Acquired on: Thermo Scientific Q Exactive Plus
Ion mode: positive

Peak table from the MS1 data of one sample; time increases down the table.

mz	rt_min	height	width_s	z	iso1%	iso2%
94.1592	12.72	1.3e6	3	-	-	-
256.5819	12.72	1.2e6	4	2	30	-
482.3312	12.72	1.2e6	5	1	30	-
94.0460	12.72	1.2e6	2	-	-	-
446.2525	12.72	7.6e5	7	-	-	-
105.0696	12.72	7.1e5	5	-	-	-
276.0953	12.72	6.7e5	5	-	-	-
234.0711	12.72	6.2e5	4	-	-	-
444.1674	12.72	6.2e5	3	-	-	-
441.6724	12.72	5.9e5	2	-	-	-
103.8011	12.72	5.8e5	3	-	-	-
256.2267	12.72	5.8e5	6	-	-	-
97.4238	12.72	5.7e5	4	-	-	-
441.1715	12.72	5.4e5	2	-	-	-
94.5983	12.72	5.4e5	3	-	-	-
254.5843	12.72	5.0e5	3	-	-	-
118.0648	12.72	4.9e5	4	-	-	-
237.0667	12.72	4.7e5	3	-	-	-
460.2685	12.73	2.7e6	6	1	28	-
244.0741	12.73	2.4e6	4	2	39	-
439.3560	12.73	1.6e6	6	1	40	-
511.3466	12.73	1.4e6	6	1	31	-
335.0571	12.73	1.0e6	4	-	-	-
621.4170	12.73	8.9e5	7	1	47	-
236.0685	12.73	7.7e5	5	2	43	-
542.3516	12.73	7.7e5	12	1	40	-
453.1664	12.73	7.2e5	7	-	-	-
544.3683	12.73	5.0e5	4	-	-	-
533.3283	12.73	4.9e5	5	-	-	-
279.2314	12.74	1.6e6	5	-	-	-
315.2524	12.74	1.3e6	3	-	-	-
476.2763	12.74	1.0e6	5	-	-	-
183.0801	12.74	6.1e5	4	-	-	-
92.0367	12.76	1.9e6	103	-	-	-
556.3680	12.76	1.2e6	5	1	31	-
858.3750	12.76	7.8e5	5	2	68	-
107.5171	12.76	7.1e5	53	-	-	-
829.3707	12.76	7.1e5	4	2	79	-
478.3288	12.76	6.5e5	5	2	50	-
851.8856	12.76	5.6e5	6	-	-	-
522.3548	12.76	5.4e5	3	-	-	-
500.3422	12.76	5.0e5	4	2	68	-
518.3230	12.77	3.9e6	3	-	-	-
89.5065	12.77	3.7e6	10	-	-	-
187.1260	12.77	1.6e6	150	-	-	-
468.2794	12.77	1.3e6	4	1	26	-
163.9902	12.77	1.2e6	74	-	-	-
413.3480	12.77	7.6e5	2	-	-	-
807.3581	12.77	6.7e5	3	2	85	-
120.0252	12.77	6.1e5	64	-	-	-
286.6250	12.77	5.6e5	2	-	-	-
101.0595	12.77	4.8e5	5	-	-	-
440.2845	12.78	1.5e6	5	1	25	-
115.9638	12.78	9.4e5	35	-	-	-
763.3319	12.78	6.8e5	5	2	81	-
785.3453	12.78	6.2e5	4	2	89	-
743.1589	12.78	4.9e5	2	-	-	-
297.2420	12.80	1.5e6	3	1	23	-
409.3417	12.80	1.1e6	3	1	33	-
223.9880	12.80	8.9e5	16	-	-	-
741.3190	12.80	8.1e5	3	2	73	-
770.3211	12.80	4.8e5	5	2	64	-
369.1715	12.80	4.8e5	5	-	-	-
302.3049	12.81	3.8e6	3	1	20	14
286.3099	12.81	9.2e5	5	1	18	-
719.3058	12.81	5.6e5	5	2	82	-
113.0164	12.82	5.0e5	65	-	-	-
804.2115	12.83	5.5e5	2	-	-	-
787.1850	12.83	5.3e5	2	-	-	-
632.4387	12.83	4.8e5	5	2	67	-
846.4406	12.85	2.2e6	2	1	58	-
851.3958	12.85	2.0e6	4	1	54	-
373.2731	12.85	1.2e6	3	1	31	-
588.4123	12.85	8.7e5	4	2	55	-
586.4146	12.85	5.7e5	5	1	31	-
610.4257	12.85	5.5e5	5	2	65	-
355.2626	12.85	5.4e5	3	-	-	-
542.3884	12.86	4.1e6	5	1	27	22
281.1379	12.86	1.2e6	4	-	-	-
484.2659	12.86	9.0e5	4	-	-	-
566.3992	12.86	8.1e5	5	2	52	-
525.3621	12.86	7.9e5	5	-	-	-
299.1485	12.86	6.0e5	4	-	-	-
398.3257	12.87	5.2e5	4	-	-	-
454.3000	12.89	3.7e6	5	1	21	4
112.0177	12.89	3.3e6	38	-	-	-
614.4460	12.89	2.0e6	6	1	33	-
109.0222	12.89	1.9e6	43	1	4	-
98.0134	12.89	1.1e6	61	-	-	-
522.3728	12.89	1.1e6	5	2	61	-
440.2760	12.89	1.0e6	4	-	-	-
111.5216	12.89	7.3e5	60	-	-	-
328.9147	12.89	4.7e5	12	-	-	-
500.3597	12.90	1.2e6	5	2	65	-
184.9852	12.90	1.1e6	15	-	-	-
109.5214	12.90	9.6e5	16	-	-	-
572.3992	12.90	6.4e5	6	1	30	-
415.3197	12.90	6.0e5	3	-	-	-
244.2267	12.91	2.8e6	3	1	15	-
456.3337	12.91	1.5e6	5	2	54	-
478.3467	12.91	1.3e6	4	2	51	-
526.3567	12.91	1.2e6	4	1	34	-
200.9952	12.91	1.0e6	14	-	-	-
227.2001	12.93	1.7e6	3	-	-	-
434.3207	12.93	9.2e5	5	2	46	-
806.5808	12.93	4.9e5	5	1	42	-
762.5547	12.94	6.0e5	5	1	45	-
455.3507	12.94	4.9e5	4	-	-	-
692.4196	12.94	4.9e5	4	-	-	-
112.0176	12.95	3.2e6	40	-	-	-
139.9876	12.95	2.7e6	82	1	5	-
385.3414	12.95	1.5e6	3	-	-	-
205.0168	12.95	1.2e6	42	-	-	-
138.9950	12.95	1.2e6	41	-	-	-
478.2916	12.96	1.1e6	4	-	-	-
484.2655	12.96	7.8e5	3	-	-	-
609.1585	12.98	4.3e6	2	1	35	-
330.3360	12.98	3.1e6	4	1	22	-
424.3408	12.98	2.3e6	3	1	26	-
440.2759	12.98	1.9e6	3	1	28	-
374.3621	12.98	6.2e5	2	-	-	-
551.3755	12.98	5.4e5	4	2	58	-
346.3309	12.98	5.0e5	5	-	-	-
87.3981	12.99	3.1e6	2	-	-	-
767.5805	12.99	3.0e6	2	-	-	-
616.4048	12.99	2.5e6	3	2	72	-
607.3988	12.99	1.9e6	2	2	70	-
398.3043	12.99	1.9e6	3	1	29	-
749.5695	12.99	1.8e6	2	-	-	-
1009.1977	12.99	1.7e6	2	-	-	-
688.4823	12.99	1.7e6	8	1	40	19
243.2103	12.99	1.6e6	3	1	15	-
247.1288	12.99	1.6e6	5	2	28	-
91.0539	12.99	1.5e6	4	-	-	-
189.1632	12.99	1.4e6	3	-	-	-
215.1790	12.99	1.4e6	3	-	-	-
175.1477	12.99	1.4e6	2	-	-	-
321.2568	12.99	1.2e6	3	-	-	-
181.1218	12.99	1.1e6	4	-	-	-
839.5099	12.99	1.0e6	3	1	64	-
718.5285	12.99	9.9e5	6	1	42	-
229.1946	12.99	9.6e5	3	-	-	-
195.1375	12.99	9.3e5	3	-	-	-
107.0851	12.99	9.0e5	3	-	-	-
275.2000	12.99	8.6e5	2	-	-	-
118.0648	12.99	8.6e5	3	-	-	-
135.1163	12.99	8.3e5	5	-	-	-
203.1790	12.99	7.3e5	3	-	-	-
382.0870	12.99	7.3e5	2	-	-	-
89.3181	12.99	7.2e5	3	-	-	-
161.1319	12.99	7.1e5	3	-	-	-
598.3937	12.99	7.0e5	2	-	-	-
121.1007	12.99	6.9e5	4	-	-	-
147.1162	12.99	6.8e5	3	-	-	-
109.1008	12.99	6.7e5	5	-	-	-
133.1007	12.99	6.4e5	3	-	-	-
221.1531	12.99	6.4e5	4	-	-	-
247.1687	12.99	6.3e5	2	-	-	-
1036.1568	12.99	6.1e5	2	2	68	-
149.1320	12.99	6.0e5	2	-	-	-
201.1630	12.99	5.4e5	3	-	-	-
637.9194	12.99	5.4e5	3	-	-	-
97.4240	12.99	5.0e5	4	-	-	-
249.1842	12.99	4.9e5	4	-	-	-
244.6261	12.99	4.8e5	3	-	-	-
807.5723	13.00	2.5e6	3	1	61	-
600.3937	13.00	1.0e6	5	1	36	-
447.2176	13.00	8.6e5	6	1	42	28
529.3625	13.00	5.9e5	4	2	37	-
507.3490	13.00	5.7e5	4	2	56	-
829.6529	13.02	2.4e6	2	1	56	-
657.4767	13.02	1.7e6	6	1	43	9
540.3724	13.02	1.1e6	5	1	28	-
679.4585	13.02	9.1e5	6	1	43	-
485.3361	13.02	6.6e5	6	2	40	-
591.3697	13.02	5.8e5	6	-	-	-
401.3403	13.03	3.3e6	3	1	27	-
171.1489	13.03	2.0e6	168	-	-	-
383.3298	13.03	1.9e6	3	1	28	-
118.0859	13.03	1.5e6	98	-	-	-
569.3880	13.03	1.0e6	6	1	37	-
416.3541	13.03	9.7e5	2	-	-	-
614.4089	13.03	9.0e5	9	1	38	-
463.3233	13.03	6.7e5	4	2	52	-
390.3354	13.03	4.9e5	3	-	-	-
526.3205	13.04	1.3e6	4	1	23	-
462.3413	13.04	9.4e5	3	-	-	-
353.2681	13.04	7.0e5	6	-	-	-
266.6093	13.06	1.2e6	4	2	20	-
314.3047	13.06	9.9e5	4	1	19	-
498.3260	13.07	2.2e6	6	1	27	-
277.2158	13.07	1.4e6	3	-	-	-
639.4463	13.07	5.4e5	5	2	69	-
287.6327	13.08	4.1e6	4	2	33	-
542.3203	13.08	3.5e6	3	1	27	-
356.3517	13.08	1.1e6	4	1	25	-
547.2977	13.08	6.0e5	2	-	-	-
366.2844	13.10	2.8e6	5	-	-	-
373.2731	13.10	2.4e6	3	1	25	-
498.3624	13.10	1.4e6	2	-	-	-
